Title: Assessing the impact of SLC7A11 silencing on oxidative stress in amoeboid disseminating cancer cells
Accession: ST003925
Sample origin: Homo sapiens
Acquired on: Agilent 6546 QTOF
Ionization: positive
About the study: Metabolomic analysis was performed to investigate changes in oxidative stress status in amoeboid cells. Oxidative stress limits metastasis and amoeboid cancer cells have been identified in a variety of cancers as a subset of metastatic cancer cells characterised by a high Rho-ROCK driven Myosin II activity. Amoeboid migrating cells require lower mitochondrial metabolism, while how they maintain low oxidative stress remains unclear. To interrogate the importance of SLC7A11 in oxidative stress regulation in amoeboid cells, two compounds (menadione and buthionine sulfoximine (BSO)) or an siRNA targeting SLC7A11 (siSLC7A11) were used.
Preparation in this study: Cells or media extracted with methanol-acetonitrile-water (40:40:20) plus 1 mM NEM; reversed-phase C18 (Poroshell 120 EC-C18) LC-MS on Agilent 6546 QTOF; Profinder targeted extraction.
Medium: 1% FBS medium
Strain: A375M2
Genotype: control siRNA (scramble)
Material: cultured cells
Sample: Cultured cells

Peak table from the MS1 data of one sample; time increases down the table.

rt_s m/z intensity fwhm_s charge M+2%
904 182.188 3.3e3 6 - -
904 297.324 2.7e3 7 - -
905 224.236 4.8e3 6 - -
905 210.220 4.6e3 8 - -
905 280.298 2.8e3 7 - -
905 682.765 2.8e3 80 - -
905 428.839 2.8e3 9 - -
905 186.220 2.7e3 5 - -
906 238.251 5.7e3 7 - -
906 500.376 3.3e3 13 - -
906 544.334 2.5e3 22 - -
907 255.277 3.6e3 8 - -
907 902.689 2.6e3 12 - -
908 365.275 4.4e3 5 - -
908 546.792 4.2e3 15 - -
908 342.832 4.2e3 41 - -
908 670.728 3.2e3 12 - -
908 257.145 3.1e3 21 - -
908 588.811 3.0e3 7 - -
909 497.341 3.4e3 19 - -
909 507.337 2.8e3 11 - -
909 140.916 2.5e3 11 - -
910 519.313 5.1e3 17 - -
910 293.169 2.8e3 23 - -
911 399.305 3.3e3 43 - -
912 519.322 4.1e3 8 - -
912 566.842 3.3e3 34 - -
912 412.877 2.7e3 33 - -
913 267.095 4.2e3 4 - -
913 331.207 3.3e3 52 - -
913 484.828 3.0e3 9 - -
913 221.188 2.8e3 18 - -
914 339.174 5.3e3 4 1 -
914 396.884 4.2e3 35 - -
914 202.179 4.0e3 183 - -
914 610.791 3.0e3 12 - -
915 648.758 3.0e3 12 - -
915 830.730 2.8e3 60 - -
915 616.811 2.8e3 32 - -
916 353.340 2.6e3 15 - -
916 698.727 2.5e3 20 - -
917 355.279 3.3e3 39 - -
917 386.393 2.8e3 21 - -
917 638.797 2.8e3 30 - -
918 275.235 4.5e3 34 - -
918 626.766 3.3e3 21 - -
918 335.181 2.6e3 10 - -
919 307.149 2.6e3 12 - -
920 654.768 4.0e3 35 - -
920 588.825 3.5e3 19 - -
920 638.804 3.0e3 37 - -
920 525.282 2.5e3 36 - -
921 410.818 3.6e3 58 - -
921 349.272 3.3e3 39 - -
921 1066.617 2.6e3 13 - -
922 402.355 4.9e3 13 - -
922 682.767 3.7e3 72 - -
922 237.219 2.9e3 8 - -
922 200.937 2.8e3 36 - -
923 288.287 3.7e3 5 - -
923 396.898 3.2e3 12 - -
923 524.810 2.8e3 42 - -
923 481.264 2.6e3 18 - -
924 320.292 3.6e3 9 - -
924 126.054 2.8e3 77 - -
924 258.277 2.6e3 5 - -
924 553.361 2.5e3 7 - -
925 255.943 4.3e3 17 - -
926 410.819 2.6e3 17 - -
927 186.006 3.6e3 114 - -
927 440.847 3.1e3 12 - -
927 443.328 2.5e3 14 - -
927 313.356 2.5e3 38 - -
928 419.087 3.7e3 7 - -
928 437.234 3.4e3 14 - -
928 304.874 3.0e3 4 - -
929 279.091 4.2e3 8 - -
929 297.069 3.4e3 8 - -
929 332.872 2.6e3 27 - -
929 362.242 2.5e3 11 - -
930 333.333 3.3e3 10 - -
930 353.339 2.9e3 21 - -
931 443.230 6.4e3 5 - -
931 242.282 5.5e3 5 - -
931 321.205 5.1e3 8 - -
931 361.132 2.9e3 22 - -
932 196.916 5.3e3 51 - -
932 140.001 4.4e3 45 - -
932 472.790 2.9e3 70 - -
932 122.095 2.5e3 19 - -
933 540.777 2.6e3 40 - -
934 670.733 2.7e3 44 - -
936 288.908 3.5e3 5 - -
936 279.155 2.9e3 37 - -
937 450.819 3.2e3 7 - -
937 616.821 2.7e3 26 - -
938 410.819 2.8e3 67 - -
938 487.356 2.7e3 58 - -
940 503.316 5.3e3 14 - -
940 610.806 4.3e3 38 - -
940 648.752 2.7e3 48 - -
940 676.752 2.6e3 15 - -
941 367.134 6.5e3 7 - -
941 537.408 3.1e3 18 - -
941 415.411 2.6e3 6 - -
941 782.567 2.6e3 8 - -
941 354.865 2.5e3 43 - -
941 626.764 2.5e3 27 - -
942 638.805 2.7e3 41 - -
942 304.873 2.6e3 33 - -
943 431.259 5.7e3 11 - -
943 627.647 3.4e3 68 - -
943 590.447 2.5e3 14 - -
944 253.140 5.1e3 5 - -
944 406.200 4.7e3 51 - -
944 632.787 3.7e3 91 - -
944 346.308 2.9e3 32 - -
945 531.404 4.6e3 34 - -
946 555.397 2.9e3 14 - -
946 199.941 2.7e3 48 - -
946 786.594 2.5e3 45 - -
947 782.561 3.1e3 44 - -
947 588.818 3.0e3 35 - -
947 218.911 2.7e3 8 - -
947 524.810 2.5e3 33 - -
948 295.090 5.4e3 6 - -
948 357.144 3.1e3 17 - -
948 287.084 3.1e3 49 - -
948 393.222 2.9e3 31 - -
948 761.583 2.6e3 25 - -
948 102.942 2.5e3 29 - -
949 228.267 6.6e3 7 - -
949 289.073 2.6e3 5 - -
950 349.196 3.4e3 62 - -
950 676.751 3.1e3 58 - -
950 229.141 2.5e3 5 - -
951 357.381 4.0e3 13 - -
951 462.833 3.5e3 7 - -
951 229.139 2.9e3 33 - -
952 110.008 6.2e3 40 - -
952 396.896 3.8e3 47 - -
952 362.239 3.8e3 107 - -
952 569.372 3.5e3 31 - -
952 353.387 3.5e3 27 - -
952 570.359 2.6e3 6 - -
952 365.228 2.5e3 9 - -
953 396.883 3.1e3 34 - -
953 922.009 2.6e3 10 - -
954 391.207 6.1e3 6 - -
954 610.804 3.9e3 30 - -
954 594.844 2.7e3 58 - -
955 335.181 3.6e3 13 - -
955 472.793 3.1e3 17 - -
955 346.309 3.0e3 4 - -
955 374.904 2.7e3 28 - -
956 225.195 6.7e3 5 - -
956 330.278 3.3e3 5 - -
956 353.338 3.1e3 12 - -
956 682.757 2.8e3 39 - -
957 277.139 3.7e3 9 - -
957 348.325 3.5e3 4 - -
957 654.769 2.8e3 32 - -
957 660.784 2.7e3 108 - -
958 263.159 3.8e3 9 - -
958 546.793 3.6e3 55 - -
959 236.909 4.3e3 43 - -
959 242.105 3.3e3 4 - -
959 288.908 2.5e3 52 - -
960 244.226 5.8e3 5 - -
960 172.169 4.1e3 5 - -
960 632.791 3.2e3 30 - -
960 331.207 3.1e3 58 - -
960 180.135 3.0e3 6 - -
960 590.458 2.7e3 11 - -
960 386.394 2.7e3 9 - -
960 608.762 2.6e3 35 - -
961 273.144 5.4e3 9 - -
961 564.375 5.1e3 15 - -
961 568.258 3.3e3 18 - -
961 333.201 3.0e3 22 - -
961 481.265 2.8e3 12 - -
961 922.003 2.7e3 32 - -
962 525.287 3.6e3 80 - -
963 564.384 3.5e3 6 - -
963 698.737 2.8e3 32 - -
963 539.389 2.8e3 20 - -
963 341.315 2.7e3 4 - -
964 296.182 6.7e3 6 - -
965 289.083 2.6e3 4 - -
965 552.811 2.5e3 53 - -
966 339.287 4.4e3 22 - -
966 339.292 3.2e3 10 - -
966 569.311 2.9e3 38 - -
967 440.860 6.1e3 108 - -
967 280.862 4.6e3 118 - -
967 305.170 3.3e3 28 - -
967 353.228 3.1e3 9 - -
967 279.959 2.6e3 11 - -
967 255.943 2.5e3 58 - -
968 333.203 2.9e3 7 - -
